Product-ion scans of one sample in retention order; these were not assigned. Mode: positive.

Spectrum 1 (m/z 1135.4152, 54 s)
126.0541 : 8; 138.0548 : 28; 167.0330 : 20; 168.0649 : 34; 186.0751 : 18; 196.0629 : 8; 197.0462 : 9; 204.0867 : 100; 205.0901 : 14; 214.0688 : 10; 256.0798 : 13; 274.0919 : 93; 275.0939 : 13; 292.1027 : 52; 293.1077 : 9; 366.1382 : 64; 367.1433 : 11; 528.1906 : 12; 554.2030 : 10; 657.2334 : 25; 658.2266 : 8; 1077.4246 : 7.

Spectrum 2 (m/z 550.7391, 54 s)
121.0303 : 19; 138.0560 : 16; 144.0651 : 24; 151.0411 : 17; 167.0334 : 41; 172.0591 : 14; 184.1053 : 16; 186.0756 : 39; 197.0434 : 36; 202.1187 : 19; 204.0902 : 29; 214.0704 : 15; 215.0538 : 19; 215.1380 : 100; 230.1175 : 14; 238.0699 : 20; 256.0804 : 14; 274.0924 : 23; 275.0931 : 14; 292.1046 : 21; 426.2307 : 16; 444.2448 : 18.

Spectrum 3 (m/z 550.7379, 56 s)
116.0683 : 10; 121.0282 : 15; 126.0583 : 11; 138.0576 : 13; 140.0702 : 9; 144.0668 : 16; 167.0293 : 10; 168.0646 : 12; 185.0933 : 10; 186.0756 : 13; 196.0603 : 9; 197.0435 : 24; 204.0872 : 21; 212.1019 : 15; 213.0865 : 10; 215.1390 : 100; 216.1403 : 9; 230.1123 : 8; 256.0789 : 11; 274.0919 : 18; 426.2305 : 8; 444.2428 : 15.

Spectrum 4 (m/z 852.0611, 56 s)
121.0268 : 12; 138.0535 : 25; 144.0676 : 8; 166.0514 : 8; 168.0652 : 25; 183.1432 : 8; 186.0764 : 18; 204.0869 : 38; 214.0732 : 9; 229.1541 : 100; 230.1576 : 17; 231.1710 : 23; 232.0778 : 14; 232.1757 : 11; 233.1537 : 8; 274.0929 : 28; 275.0938 : 10; 292.1076 : 31; 366.1398 : 26; 453.1547 : 10; 622.0326 : 20; 657.2587 : 9.

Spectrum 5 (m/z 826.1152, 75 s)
138.0552 : 5; 146.0603 : 6; 159.0916 : 7; 188.0711 : 41; 189.0729 : 4; 205.0957 : 12; 274.0872 : 4; 539.9990 : 3; 621.8170 : 3; 622.0292 : 100; 623.0339 : 11; 624.0328 : 3.

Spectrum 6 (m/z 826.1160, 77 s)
138.0540 : 3; 146.0595 : 7; 188.0712 : 41; 189.0747 : 5; 205.0958 : 9; 274.0937 : 6; 477.9919 : 3; 540.0025 : 3; 622.0277 : 100; 623.0308 : 15; 624.0293 : 4.

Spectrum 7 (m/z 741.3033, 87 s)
121.0268 : 19; 138.0556 : 19; 150.0551 : 12; 167.0312 : 33; 179.0369 : 15; 186.0784 : 18; 189.0847 : 22; 197.0434 : 16; 204.0869 : 37; 215.0519 : 13; 229.1185 : 19; 256.0830 : 15; 274.0917 : 100; 275.0974 : 30; 292.1050 : 37; 306.1667 : 16; 307.1082 : 24; 324.1407 : 13; 417.1925 : 16; 516.2665 : 14; 534.2770 : 26; 535.2833 : 13.

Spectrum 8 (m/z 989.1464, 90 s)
106.0639 : 6; 151.0858 : 7; 160.0426 : 9; 174.0571 : 7; 175.0861 : 19; 189.0695 : 8; 191.0869 : 9; 209.0911 : 8; 261.1047 : 7; 262.0921 : 6; 278.1329 : 5; 279.1166 : 6; 306.1253 : 7; 307.1114 : 38; 308.1110 : 12; 309.1079 : 4; 324.1367 : 100; 325.1387 : 15; 366.1406 : 4; 368.1248 : 26; 369.1252 : 5; 622.0302 : 6.

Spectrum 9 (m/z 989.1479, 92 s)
106.0651 : 11; 134.0602 : 5; 151.0856 : 8; 160.0428 : 10; 164.0704 : 4; 174.0596 : 11; 175.0855 : 17; 189.0687 : 10; 191.0849 : 7; 204.0856 : 4; 209.0922 : 10; 261.1047 : 9; 262.0923 : 4; 278.1341 : 4; 279.1169 : 10; 307.1105 : 45; 308.1133 : 7; 324.1365 : 100; 325.1396 : 20; 368.1260 : 29; 369.1270 : 5; 622.0280 : 5.

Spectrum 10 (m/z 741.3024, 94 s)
121.0275 : 16; 126.0566 : 13; 167.0330 : 20; 186.0756 : 14; 189.0864 : 18; 196.0584 : 11; 197.0442 : 29; 198.0494 : 12; 201.1243 : 12; 204.0877 : 25; 229.1175 : 25; 256.0819 : 15; 274.0918 : 100; 275.0937 : 14; 292.1023 : 29; 306.1654 : 20; 324.1361 : 10; 326.1355 : 9; 399.1851 : 14; 495.1799 : 11; 534.2753 : 48; 535.2791 : 11.

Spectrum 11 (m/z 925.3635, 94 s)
106.0639 : 10; 151.0856 : 8; 174.0585 : 15; 175.0863 : 17; 186.0753 : 14; 189.0677 : 12; 204.0872 : 42; 229.1184 : 15; 274.0922 : 40; 279.1149 : 12; 292.1012 : 26; 306.1643 : 8; 307.1112 : 34; 324.1375 : 100; 325.1408 : 23; 326.1363 : 8; 366.1391 : 12; 368.1266 : 35; 495.1835 : 15; 534.2770 : 60; 535.2783 : 8; 737.3563 : 9.

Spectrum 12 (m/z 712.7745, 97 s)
121.0261 : 29; 138.0563 : 21; 167.0333 : 33; 168.0638 : 30; 179.0344 : 60; 182.0429 : 25; 186.0752 : 35; 196.0614 : 23; 197.0436 : 54; 201.1243 : 35; 204.0853 : 53; 215.0548 : 22; 219.1348 : 54; 257.0895 : 19; 274.0912 : 100; 292.0999 : 26; 310.1762 : 22; 316.1010 : 70; 318.1227 : 20; 334.1130 : 32; 435.2016 : 58; 537.1859 : 21.

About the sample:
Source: Mus musculus
MS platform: impact
Genotype: ApoE knockout
Material: feces
Title: ApoE-Knockout Mice Hypoxia Antibiotics
Repository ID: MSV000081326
